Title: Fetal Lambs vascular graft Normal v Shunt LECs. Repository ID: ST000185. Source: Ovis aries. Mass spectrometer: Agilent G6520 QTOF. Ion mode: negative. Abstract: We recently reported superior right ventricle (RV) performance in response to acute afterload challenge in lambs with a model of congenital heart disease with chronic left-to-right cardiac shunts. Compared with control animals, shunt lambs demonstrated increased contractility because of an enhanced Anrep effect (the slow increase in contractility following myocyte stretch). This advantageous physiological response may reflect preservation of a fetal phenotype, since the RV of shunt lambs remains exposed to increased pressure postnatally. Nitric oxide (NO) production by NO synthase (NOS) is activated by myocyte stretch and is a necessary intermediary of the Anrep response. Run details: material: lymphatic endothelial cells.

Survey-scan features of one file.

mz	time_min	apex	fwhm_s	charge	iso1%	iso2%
413.855	22.31	1.1e3	8	-	-	-
1031.013	22.35	9.9e2	123	-	-	-
519.850	22.35	9.6e2	38	-	-	-
982.283	22.35	8.9e2	8	-	-	-
338.967	22.35	8.6e2	20	-	-	-
171.141	22.36	1.1e3	9	-	-	-
432.894	22.38	8.1e2	13	-	-	-
291.199	22.40	1.1e3	67	-	-	-
350.840	22.40	9.2e2	26	-	-	-
380.898	22.40	8.7e2	21	-	-	-
163.008	22.41	8.4e2	7	-	-	-
460.897	22.43	8.4e2	29	-	-	-
457.831	22.45	1.5e3	48	-	-	-
171.138	22.45	1.3e3	67	-	-	-
410.851	22.45	1.3e3	5	-	-	-
198.956	22.45	1.2e3	16	-	-	-
443.255	22.45	1.0e3	52	-	-	-
413.855	22.45	1.0e3	8	-	-	-
434.877	22.45	9.7e2	8	-	-	-
1062.016	22.45	8.9e2	30	-	-	-
997.011	22.45	8.1e2	36	-	-	-
209.003	22.45	8.0e2	6	-	-	-
300.992	22.46	1.1e3	21	-	-	-
519.847	22.46	1.1e3	21	-	-	-
499.846	22.46	9.0e2	24	-	-	-
253.025	22.48	9.2e2	15	-	-	-
280.938	22.51	1.0e3	25	-	-	-
354.852	22.51	1.0e3	25	-	-	-
293.890	22.53	1.3e3	111	-	-	-
205.013	22.55	9.9e2	10	-	-	-
136.872	22.55	8.8e2	44	-	-	-
498.875	22.56	1.1e3	58	-	-	-
256.901	22.56	9.4e2	18	-	-	-
305.218	22.58	1.0e3	35	-	-	-
415.866	22.63	1.1e3	21	-	-	-
577.818	22.63	1.0e3	27	-	-	-
438.855	22.65	1.6e3	103	-	-	-
323.010	22.65	8.5e2	9	-	-	-
177.038	22.65	8.4e2	11	-	-	-
319.229	22.66	9.3e2	59	-	-	-
457.827	22.70	1.3e3	10	-	-	-
458.829	22.70	1.2e3	18	-	-	-
196.881	22.71	1.4e3	11	-	-	-
198.962	22.71	8.7e2	6	-	-	-
441.868	22.71	8.1e2	25	-	-	-
445.185	22.71	8.0e2	13	-	-	-
199.172	22.73	1.0e3	8	-	-	-
430.835	22.75	1.3e3	37	-	-	-
209.005	22.75	9.4e2	23	-	-	-
415.869	22.75	9.1e2	13	-	-	-
416.870	22.75	8.9e2	8	-	-	-
353.856	22.75	8.4e2	50	-	-	-
294.891	22.76	1.2e3	22	-	-	-
325.183	22.76	9.8e2	6	-	-	-
655.791	22.76	8.4e2	21	-	-	-
284.266	22.76	8.0e2	17	-	-	-
536.809	22.78	1.3e3	19	-	-	-
250.021	22.78	9.4e2	10	-	-	-
460.903	22.78	9.2e2	25	-	-	-
442.857	22.78	9.0e2	24	-	-	-
243.966	22.80	9.3e2	19	-	-	-
490.800	22.81	8.2e2	26	-	-	-
500.851	22.83	1.2e3	8	-	-	-
264.030	22.83	1.2e3	13	-	-	-
300.997	22.83	1.1e3	8	-	-	-
252.902	22.83	1.1e3	22	-	-	-
396.217	22.83	9.7e2	33	-	-	-
282.251	22.85	1.3e3	82	-	-	-
441.872	22.85	8.2e2	7	-	-	-
278.943	22.86	1.5e3	58	-	-	-
434.874	22.86	1.1e3	19	-	-	-
176.978	22.88	8.1e2	7	-	-	-
168.963	22.90	8.9e2	55	-	-	-
460.895	22.91	9.5e2	13	-	-	-
193.017	22.93	1.6e3	5	-	-	-
354.853	22.93	1.2e3	13	-	-	-
318.892	22.93	1.2e3	39	-	-	-
358.878	22.95	1.5e3	107	-	-	-
406.865	22.98	1.0e3	25	-	-	-
866.004	22.98	9.5e2	30	-	-	-
410.860	23.00	1.2e3	7	-	-	-
396.217	23.00	1.0e3	34	-	-	-
442.864	23.00	9.2e2	8	-	-	-
422.852	23.00	8.8e2	29	-	-	-
250.019	23.00	8.3e2	18	-	-	-
552.819	23.01	1.3e3	23	-	-	-
294.887	23.01	1.3e3	17	-	-	-
520.850	23.01	9.0e2	20	-	-	-
350.846	23.01	8.1e2	12	-	-	-
253.026	23.03	1.3e3	80	-	-	-
227.200	23.03	1.0e3	41	-	-	-
98.952	23.03	1.0e3	203	-	-	-
256.239	23.03	9.4e2	9	-	-	-
496.880	23.03	8.2e2	9	-	-	-
311.169	23.03	8.2e2	54	-	-	-
257.923	23.05	1.5e3	94	-	-	-
264.034	23.05	1.0e3	12	-	-	-
468.882	23.05	8.6e2	9	-	-	-
458.828	23.06	1.1e3	33	-	-	-
218.923	23.08	1.3e3	49	-	-	-
256.235	23.08	1.2e3	47	-	-	-
248.971	23.10	1.0e3	11	-	-	-
380.900	23.10	9.7e2	5	-	-	-
198.956	23.11	9.6e2	17	-	-	-
282.252	23.13	1.1e3	20	-	-	-
350.840	23.15	8.4e2	16	-	-	-
280.938	23.16	9.6e2	7	-	-	-
293.891	23.18	1.4e3	43	-	-	-
264.030	23.18	1.1e3	14	-	-	-
325.184	23.18	1.1e3	38	-	-	-
1062.017	23.18	8.9e2	187	-	-	-
191.002	23.18	8.0e2	20	-	-	-
264.034	23.20	8.9e2	9	-	-	-
410.854	23.21	1.5e3	63	-	-	-
439.870	23.21	1.3e3	102	-	-	-
171.140	23.21	1.1e3	9	-	-	-
462.896	23.21	1.1e3	68	-	-	-
458.899	23.21	9.2e2	24	-	-	-
424.841	23.21	9.2e2	7	-	-	-
517.849	23.23	1.4e3	101	-	-	-
137.937	23.23	9.8e2	26	-	-	-
233.042	23.23	9.4e2	9	-	-	-
552.817	23.25	1.3e3	23	-	-	-
291.199	23.25	9.3e2	59	-	-	-
441.874	23.25	8.9e2	5	-	-	-
432.896	23.25	8.7e2	29	-	-	-
166.024	23.25	8.6e2	6	-	-	-
220.924	23.26	1.1e3	22	-	-	-
259.921	23.26	1.0e3	38	-	-	-
300.993	23.28	1.2e3	30	-	-	-
413.856	23.28	9.8e2	22	-	-	-
406.864	23.28	9.6e2	16	-	-	-
284.264	23.28	8.4e2	20	-	-	-
399.864	23.28	8.0e2	50	-	-	-
196.882	23.30	1.5e3	16	-	-	-
280.942	23.31	1.1e3	11	-	-	-
353.855	23.31	9.0e2	25	-	-	-
442.862	23.31	8.4e2	16	-	-	-
197.036	23.33	1.4e3	14	-	-	-
280.935	23.33	9.1e2	8	-	-	-
256.898	23.34	1.4e3	33	-	-	-
176.931	23.34	1.3e3	14	-	-	-
294.888	23.36	1.0e3	6	-	-	-
354.850	23.38	1.0e3	28	-	-	-
243.966	23.38	9.3e2	11	-	-	-
278.942	23.41	1.5e3	9	-	-	-
196.886	23.41	1.2e3	8	-	-	-
458.837	23.41	1.1e3	9	-	-	-
305.219	23.41	9.0e2	23	-	-	-
638.781	23.43	1.2e3	107	-	-	-
199.169	23.44	1.1e3	93	-	-	-
434.879	23.44	1.1e3	14	-	-	-
413.851	23.44	1.0e3	11	-	-	-
639.782	23.44	8.5e2	46	-	-	-
161.004	23.44	8.5e2	61	-	-	-
168.965	23.44	8.1e2	29	-	-	-
177.038	23.46	9.3e2	11	-	-	-
432.892	23.46	8.9e2	12	-	-	-
596.816	23.46	8.1e2	8	-	-	-
533.808	23.48	1.4e3	19	-	-	-
264.028	23.48	1.2e3	11	-	-	-
243.968	23.49	9.0e2	33	-	-	-
400.858	23.49	8.1e2	23	-	-	-
380.898	23.51	9.7e2	24	-	-	-
422.849	23.51	9.1e2	6	-	-	-
173.076	23.51	8.6e2	98	-	-	-
477.841	23.53	8.6e2	32	-	-	-
499.850	23.54	8.8e2	21	-	-	-
498.873	23.54	8.1e2	18	-	-	-
216.924	23.58	1.7e3	143	-	-	-
396.221	23.58	1.4e3	7	-	-	-
166.024	23.58	8.6e2	18	-	-	-
220.925	23.58	8.5e2	9	-	-	-
318.893	23.59	1.2e3	11	-	-	-
596.806	23.61	8.8e2	39	-	-	-
280.941	23.63	9.5e2	13	-	-	-
406.866	23.63	9.0e2	24	-	-	-
196.879	23.66	1.3e3	13	-	-	-
434.885	23.66	1.2e3	13	-	-	-
291.199	23.66	9.1e2	14	-	-	-
460.901	23.66	8.7e2	12	-	-	-
1033.985	23.66	8.3e2	170	-	-	-
276.948	23.68	1.6e3	7	-	-	-
248.970	23.68	1.2e3	16	-	-	-
432.900	23.68	9.6e2	22	-	-	-
233.043	23.69	1.1e3	30	-	-	-
260.917	23.69	8.4e2	14	-	-	-
278.944	23.71	1.4e3	26	-	-	-
353.855	23.71	8.1e2	28	-	-	-
276.943	23.73	1.5e3	14	-	-	-
134.875	23.73	8.4e2	27	-	-	-
300.992	23.76	1.3e3	16	-	-	-
198.956	23.76	1.0e3	47	-	-	-
443.253	23.76	1.0e3	48	-	-	-
293.890	23.78	1.5e3	50	-	-	-
218.924	23.78	1.2e3	37	-	-	-
264.036	23.78	1.2e3	16	-	-	-
442.859	23.78	9.5e2	17	-	-	-
176.978	23.78	8.4e2	16	-	-	-
173.077	23.78	8.2e2	9	-	-	-
533.808	23.79	1.1e3	10	-	-	-
300.994	23.79	1.1e3	17	-	-	-
691.971	23.79	1.1e3	26	-	-	-
499.843	23.79	9.6e2	10	-	-	-
656.791	23.81	1.4e3	187	-	-	-
201.024	23.81	1.3e3	45	-	-	-
285.045	23.81	9.3e2	19	-	-	-
205.013	23.83	1.1e3	50	-	-	-
197.039	23.84	8.2e2	15	-	-	-
577.818	23.86	1.6e3	98	-	-	-
460.901	23.86	1.1e3	54	-	-	-
462.901	23.86	1.0e3	15	-	-	-
234.925	23.88	1.5e3	12	-	-	-
318.896	23.88	1.1e3	17	-	-	-
416.873	23.88	1.1e3	13	-	-	-
280.943	23.88	9.4e2	8	-	-	-
312.900	23.88	8.5e2	29	-	-	-
396.217	23.89	1.0e3	31	-	-	-
282.251	23.91	1.4e3	100	-	-	-
256.237	23.91	1.1e3	33	-	-	-
434.876	23.93	1.1e3	20	-	-	-
168.964	23.94	9.6e2	27	-	-	-
257.921	23.96	1.5e3	13	-	-	-
415.871	23.96	1.4e3	73	-	-	-
208.069	23.96	9.0e2	120	-	-	-
443.258	23.96	8.3e2	35	-	-	-
410.855	23.98	1.6e3	83	-	-	-
234.922	23.98	1.6e3	134	-	-	-
171.138	23.98	1.5e3	50	-	-	-
256.897	23.98	1.1e3	19	-	-	-
220.922	23.99	8.7e2	9	-	-	-
254.953	23.99	8.4e2	9	-	-	-
252.904	24.01	1.2e3	78	-	-	-
520.850	24.01	1.0e3	37	-	-	-
501.842	24.01	8.5e2	67	-	-	-
380.909	24.01	8.2e2	9	-	-	-
260.919	24.03	8.6e2	27	-	-	-
1031.013	24.04	1.1e3	97	-	-	-
305.217	24.04	9.8e2	44	-	-	-
233.926	24.06	1.3e3	8	-	-	-
432.899	24.06	8.1e2	15	-	-	-
134.973	24.08	9.5e2	68	-	-	-
285.044	24.08	8.2e2	7	-	-	-
192.993	24.09	1.6e3	24	-	-	-
294.889	24.09	1.5e3	53	-	-	-
300.994	24.11	1.1e3	17	-	-	-
201.028	24.11	1.1e3	7	-	-	-
161.004	24.11	1.0e3	86	-	-	-
460.895	24.11	8.7e2	21	-	-	-
311.167	24.11	8.4e2	11	-	-	-
196.882	24.13	1.4e3	5	-	-	-
318.895	24.13	1.3e3	38	-	-	-
498.874	24.13	9.9e2	27	-	-	-
251.018	24.13	9.6e2	10	-	-	-
209.007	24.13	9.3e2	65	-	-	-
284.265	24.13	8.9e2	20	-	-	-
115.076	24.13	8.0e2	81	-	-	-
552.816	24.14	1.6e3	71	-	-	-
209.004	24.14	1.1e3	47	-	-	-
462.899	24.14	1.0e3	19	-	-	-
596.812	24.14	9.8e2	7	-	-	-
490.807	24.14	8.6e2	11	-	-	-
248.970	24.18	1.3e3	6	-	-	-
517.850	24.19	1.6e3	107	-	-	-
291.200	24.19	8.2e2	11	-	-	-
253.023	24.21	9.1e2	6	-	-	-
434.876	24.23	1.1e3	15	-	-	-
430.838	24.23	1.1e3	14	-	-	-
278.943	24.24	1.5e3	39	-	-	-
233.039	24.24	1.0e3	23	-	-	-
433.296	24.24	9.9e2	17	-	-	-
256.896	24.24	9.7e2	18	-	-	-
612.784	24.26	9.7e2	115	-	-	-
406.862	24.29	1.0e3	33	-	-	-
214.914	24.31	1.1e3	135	-	-	-
196.885	24.33	1.5e3	6	-	-	-
280.939	24.33	1.0e3	40	-	-	-
197.040	24.33	8.9e2	26	-	-	-
77.039	24.33	8.2e2	23	-	-	-
138.938	24.36	1.2e3	14	-	-	-
263.994	24.36	8.3e2	15	-	-	-
441.868	24.38	1.1e3	195	-	-	-
380.904	24.39	9.0e2	21	-	-	-
442.857	24.39	8.2e2	6	-	-	-
533.811	24.41	1.3e3	50	-	-	-
442.861	24.41	9.2e2	78	-	-	-
205.014	24.41	9.0e2	36	-	-	-
519.848	24.43	1.6e3	140	-	-	-
300.987	24.43	1.3e3	7	-	-	-
418.882	24.43	8.0e2	12	-	-	-
264.035	24.44	1.2e3	16	-	-	-
171.138	24.44	1.2e3	25	-	-	-
416.872	24.44	1.2e3	5	-	-	-
311.170	24.44	8.6e2	27	-	-	-
577.818	24.46	1.6e3	119	-	-	-
201.023	24.46	1.1e3	34	-	-	-
233.044	24.46	1.0e3	18	-	-	-
372.874	24.46	8.8e2	28	-	-	-
134.973	24.46	8.3e2	11	-	-	-
294.886	24.48	1.3e3	16	-	-	-
251.019	24.48	1.0e3	31	-	-	-
399.862	24.48	9.2e2	59	-	-	-
319.229	24.48	8.0e2	33	-	-	-
458.830	24.49	1.4e3	101	-	-	-
172.830	24.49	1.0e3	48	-	-	-
406.867	24.49	1.0e3	13	-	-	-
300.991	24.51	1.1e3	41	-	-	-
657.796	24.51	8.2e2	12	-	-	-
234.922	24.53	1.3e3	11	-	-	-
253.025	24.53	1.3e3	51	-	-	-
252.905	24.53	1.2e3	30	-	-	-
580.813	24.53	1.1e3	167	-	-	-
256.237	24.53	9.6e2	11	-	-	-
193.019	24.54	1.6e3	7	-	-	-
278.943	24.54	1.6e3	60	-	-	-
305.216	24.54	9.3e2	12	-	-	-
434.881	24.58	1.1e3	8	-	-	-
248.970	24.58	1.1e3	8	-	-	-
462.899	24.58	1.0e3	23	-	-	-
284.266	24.58	9.5e2	11	-	-	-
254.952	24.58	8.6e2	10	-	-	-
138.935	24.59	8.7e2	11	-	-	-
499.846	24.59	8.5e2	22	-	-	-
323.010	24.59	8.0e2	16	-	-	-
594.775	24.61	1.3e3	130	-	-	-
218.922	24.61	1.2e3	11	-	-	-
396.217	24.61	1.0e3	118	-	-	-
458.897	24.61	8.1e2	11	-	-	-
596.802	24.61	8.0e2	9	-	-	-
196.883	24.63	1.5e3	9	-	-	-
496.877	24.63	9.2e2	17	-	-	-
501.839	24.63	8.6e2	26	-	-	-
234.920	24.64	1.5e3	8	-	-	-
691.975	24.64	1.3e3	179	-	-	-
197.039	24.64	8.4e2	6	-	-	-
433.291	24.66	9.7e2	18	1	43	-
553.821	24.68	9.2e2	29	-	-	-
163.006	24.69	8.2e2	11	-	-	-
433.296	24.71	1.2e3	19	1	34	-
432.898	24.71	9.0e2	17	-	-	-
256.238	24.71	8.2e2	9	-	-	-
218.926	24.73	1.2e3	17	-	-	-
443.255	24.73	1.0e3	40	-	-	-
655.791	24.73	8.4e2	52	-	-	-
579.814	24.74	1.6e3	156	-	-	-
439.868	24.74	1.0e3	8	-	-	-
176.981	24.74	8.0e2	20	-	-	-
577.815	24.78	1.5e3	7	-	-	-
596.813	24.78	9.5e2	16	-	-	-
134.973	24.78	8.8e2	13	-	-	-
197.037	24.78	8.5e2	7	-	-	-
193.018	24.79	1.6e3	7	-	-	-
196.879	24.79	1.4e3	16	-	-	-
434.874	24.79	1.2e3	14	-	-	-
455.835	24.79	1.2e3	190	-	-	-
406.864	24.81	9.2e2	15	-	-	-
807.989	24.83	1.4e3	293	-	-	-
138.938	24.83	1.2e3	34	-	-	-
205.012	24.83	1.0e3	15	-	-	-
305.219	24.84	1.0e3	21	-	-	-
520.848	24.84	8.3e2	16	-	-	-
433.295	24.86	1.1e3	9	-	-	-
325.184	24.86	1.1e3	97	-	-	-
866.004	24.86	8.1e2	51	-	-	-
413.845	24.88	1.3e3	8	-	-	-
264.031	24.88	1.1e3	22	-	-	-
410.856	24.89	1.6e3	87	-	-	-
354.857	24.91	1.2e3	9	-	-	-
477.838	24.91	1.0e3	75	-	-	-
176.045	24.93	1.7e3	235	-	-	-
416.865	24.93	1.1e3	20	-	-	-
220.922	24.93	9.3e2	16	-	-	-
256.238	24.93	8.5e2	21	-	-	-
305.214	24.94	8.5e2	12	-	-	-
129.091	24.94	8.2e2	50	-	-	-
458.898	24.96	8.6e2	8	-	-	-
415.871	24.98	1.4e3	51	-	-	-
300.995	24.98	9.8e2	9	-	-	-
197.041	24.98	8.6e2	14	-	-	-
260.919	24.99	8.5e2	51	-	-	-
406.867	25.01	9.4e2	19	-	-	-
498.873	25.01	8.9e2	41	-	-	-
293.888	25.03	1.6e3	12	-	-	-
209.005	25.03	1.2e3	50	-	-	-
656.786	25.04	1.4e3	6	-	-	-
205.012	25.04	1.1e3	10	-	-	-
168.963	25.04	1.0e3	40	-	-	-
294.888	25.06	1.6e3	44	-	-	-
552.813	25.06	1.3e3	10	-	-	-
354.852	25.06	1.2e3	21	-	-	-
445.252	25.06	8.1e2	7	-	-	-
222.027	25.08	1.4e3	235	-	-	-
233.041	25.08	1.1e3	27	-	-	-
372.871	25.09	8.2e2	7	-	-	-
196.881	25.11	1.4e3	6	-	-	-
256.236	25.11	1.1e3	79	-	-	-
199.170	25.14	9.1e2	66	-	-	-
305.215	25.14	8.7e2	6	-	-	-
434.878	25.16	1.1e3	10	1	34	-
122.030	25.16	8.0e2	16	-	-	-
